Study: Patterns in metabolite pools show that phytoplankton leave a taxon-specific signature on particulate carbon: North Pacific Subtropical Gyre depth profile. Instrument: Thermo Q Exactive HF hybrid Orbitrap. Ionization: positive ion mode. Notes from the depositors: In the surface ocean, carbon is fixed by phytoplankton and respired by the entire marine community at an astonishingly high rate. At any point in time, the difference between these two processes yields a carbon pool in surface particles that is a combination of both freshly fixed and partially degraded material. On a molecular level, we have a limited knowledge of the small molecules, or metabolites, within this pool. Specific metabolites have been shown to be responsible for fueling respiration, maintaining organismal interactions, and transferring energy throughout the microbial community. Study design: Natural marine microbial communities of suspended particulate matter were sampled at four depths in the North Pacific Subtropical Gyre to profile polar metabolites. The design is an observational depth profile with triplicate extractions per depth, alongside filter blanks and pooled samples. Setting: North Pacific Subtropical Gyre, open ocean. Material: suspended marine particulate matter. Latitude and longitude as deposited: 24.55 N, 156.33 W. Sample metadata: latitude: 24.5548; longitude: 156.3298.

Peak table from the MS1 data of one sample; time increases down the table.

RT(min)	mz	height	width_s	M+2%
0.72	245.984	3.2e5	2	-
0.72	414.270	3.1e5	4	-
0.72	460.844	3.1e5	2	-
0.72	474.824	3.0e5	2	-
0.72	542.811	2.8e5	1	-
0.72	193.065	2.6e5	5	-
0.72	239.162	2.6e5	4	-
0.72	504.839	2.3e5	2	-
0.73	308.909	6.9e5	3	-
0.73	444.884	6.8e5	2	-
0.73	536.863	6.8e5	2	-
0.73	634.877	6.4e5	1	-
0.73	492.885	6.3e5	2	-
0.73	550.843	6.2e5	2	-
0.73	365.106	5.8e5	3	-
0.73	454.913	5.8e5	2	-
0.73	604.850	5.6e5	1	-
0.73	728.800	5.5e5	2	-
0.73	558.857	5.2e5	1	-
0.73	626.844	5.2e5	1	-
0.73	460.861	5.0e5	2	-
0.73	730.796	4.8e5	1	-
0.73	512.871	4.4e5	2	-
0.73	738.829	4.4e5	2	-
0.73	580.859	4.4e5	1	-
0.73	348.878	4.2e5	2	-
0.73	378.900	4.0e5	1	-
0.73	165.064	4.0e5	2	-
0.73	416.866	3.7e5	2	-
0.73	522.900	3.5e5	1	-
0.73	560.872	3.5e5	1	-
0.73	180.575	3.4e5	3	-
0.73	638.817	3.3e5	1	-
0.73	446.880	3.3e5	2	-
0.73	608.801	3.3e5	2	-
0.73	538.878	3.3e5	1	-
0.73	596.836	3.2e5	2	-
0.73	232.908	2.8e5	3	-
0.73	484.853	2.6e5	1	-
0.73	300.896	2.6e5	3	-
0.73	132.003	2.5e5	2	-
0.73	200.987	6.8e5	3	-
0.73	470.890	4.3e5	2	-
0.73	528.849	4.2e5	2	-
0.73	173.079	3.7e5	4	-
0.73	169.029	3.1e5	2	-
0.73	462.858	2.8e5	2	-
0.73	198.110	2.5e5	2	-
0.73	277.090	2.4e5	2	-
0.73	111.541	1.8e5	2	-
0.73	159.560	1.8e5	3	-
0.74	137.063	6.2e5	3	-
0.74	262.050	5.9e5	10	-
0.74	152.947	5.9e5	3	-
0.74	324.886	5.3e5	3	-
0.74	102.971	4.9e5	3	-
0.74	450.833	3.8e5	2	-
0.74	99.532	3.8e5	4	-
0.74	168.565	3.5e5	5	-
0.74	518.820	3.5e5	2	-
0.74	382.845	3.5e5	3	-
0.74	394.871	3.3e5	2	-
0.74	177.132	3.3e5	2	-
0.74	243.997	3.2e5	2	-
0.74	170.958	3.1e5	2	-
0.74	350.893	3.1e5	1	-
0.74	95.546	3.1e5	7	-
0.74	384.842	3.0e5	2	-
0.74	266.928	3.0e5	2	-
0.74	326.883	3.0e5	2	-
0.74	150.113	2.9e5	3	-
0.74	191.074	2.9e5	2	-
0.74	282.991	2.7e5	2	-
0.74	452.830	2.6e5	2	-
0.74	278.027	2.6e5	3	-
0.74	339.069	2.5e5	3	-
0.74	586.807	2.4e5	1	-
0.74	520.817	2.3e5	2	-
0.74	160.097	7.1e5	4	-
0.74	297.925	6.6e5	3	-
0.74	296.971	6.4e5	2	-
0.74	255.944	6.1e5	2	-
0.74	180.045	5.9e5	3	-
0.74	175.119	5.9e5	3	-
0.74	165.058	5.6e5	4	-
0.74	149.063	5.0e5	2	-
0.74	171.006	4.5e5	4	-
0.74	132.077	4.3e5	4	-
0.74	168.100	3.6e5	2	-
0.74	314.857	3.3e5	4	-
0.74	323.091	3.2e5	11	-
0.74	252.144	3.0e5	4	-
0.74	286.942	2.9e5	2	-
0.74	176.554	2.9e5	3	-
0.74	120.981	2.8e5	3	-
0.74	299.923	2.7e5	3	-
0.74	120.033	2.0e5	3	-
0.74	124.038	2.0e5	9	-
0.74	316.855	2.0e5	4	-
0.74	185.942	1.7e5	3	-
0.75	177.064	7.0e5	2	-
0.75	114.559	4.7e5	7	-
0.75	209.084	4.0e5	2	-
0.75	121.068	4.0e5	4	-
0.75	121.032	2.4e5	3	-
0.75	176.011	5.6e5	2	-
0.75	134.081	4.4e5	3	-
0.75	271.163	3.9e5	2	-
0.75	211.080	3.4e5	3	-
0.75	116.047	2.9e5	1	-
0.75	328.820	2.4e5	3	-
0.75	200.877	2.2e5	4	-
0.75	326.823	2.1e5	3	-
0.75	202.874	1.5e5	3	-
0.75	314.840	1.3e5	3	-
0.76	273.095	4.9e5	2	-
0.76	206.139	4.0e5	3	-
0.76	162.076	3.9e5	2	-
0.76	248.983	3.3e5	1	-
0.76	180.575	3.0e5	2	-
0.76	286.026	2.5e5	2	-
0.76	290.867	2.2e5	3	-
0.76	390.799	2.1e5	2	-
0.76	169.965	1.7e5	4	-
0.76	438.789	1.7e5	2	-
0.76	268.847	1.6e5	3	-
0.77	170.118	6.5e5	2	-
0.77	231.972	5.6e5	1	-
0.77	291.105	4.9e5	4	-
0.77	145.105	3.1e5	3	-
0.77	148.061	3.0e5	3	-
0.77	322.812	2.6e5	2	-
0.77	144.982	2.6e5	2	-
0.77	370.802	2.4e5	3	-
0.77	300.877	1.7e5	3	-
0.77	142.134	1.7e5	2	-
0.77	114.040	1.6e5	2	-
0.77	450.755	1.5e5	2	-
0.77	225.926	1.3e5	5	-
0.77	372.799	1.3e5	2	-
0.77	119.082	5.7e5	9	-
0.77	189.124	5.3e5	2	-
0.77	120.066	4.6e5	5	-
0.77	130.134	3.7e5	2	-
0.77	130.086	3.5e5	4	-
0.77	120.102	3.5e5	3	-
0.77	148.097	3.3e5	4	-
0.77	101.108	3.1e5	4	-
0.77	143.118	3.0e5	3	-
0.77	142.035	2.7e5	2	-
0.77	197.041	2.6e5	4	-
0.77	111.558	2.6e5	3	-
0.77	141.102	2.4e5	4	-
0.77	163.046	2.3e5	3	-
0.77	145.035	2.3e5	2	-
0.77	382.767	2.2e5	2	-
0.77	158.129	2.1e5	5	-
0.77	149.092	1.9e5	4	-
0.77	148.027	1.8e5	3	-
0.77	368.804	1.6e5	2	-
0.77	161.129	1.4e5	2	-
0.78	175.108	6.3e5	3	-
0.78	143.004	5.8e5	7	-
0.78	254.824	5.2e5	2	-
0.78	198.862	5.2e5	2	-
0.78	148.043	5.2e5	3	-
0.78	196.865	5.1e5	3	-
0.78	213.124	4.7e5	2	-
0.78	166.053	4.6e5	3	-
0.78	131.118	4.0e5	2	-
0.78	222.879	4.0e5	4	-
0.78	133.097	4.0e5	6	-
0.78	258.818	3.9e5	2	-
0.78	242.858	3.1e5	3	-
0.78	324.808	3.1e5	3	-
0.78	218.139	3.1e5	1	-
0.78	360.773	2.8e5	2	-
0.78	191.054	2.8e5	2	-
0.78	271.919	2.3e5	3	-
0.78	273.916	2.1e5	4	-
0.78	287.897	1.9e5	3	-
0.78	186.897	1.8e5	2	-
0.78	200.859	1.6e5	4	-
0.78	282.835	1.6e5	1	-
0.78	318.792	1.5e5	1	-
0.78	336.860	1.5e5	2	-
0.78	140.118	1.3e5	5	-
0.78	158.081	1.2e5	4	-
0.78	338.797	1.0e5	2	-
0.78	244.958	5.7e5	6	80
0.78	161.014	5.6e5	7	-
0.78	302.814	3.9e5	2	-
0.78	314.780	3.7e5	2	-
0.78	147.113	3.6e5	3	-
0.78	260.936	3.6e5	3	-
0.78	244.855	3.4e5	3	-
0.78	262.933	3.2e5	3	-
0.78	145.097	3.2e5	5	-
0.78	217.894	2.9e5	6	-
0.78	153.077	2.8e5	3	-
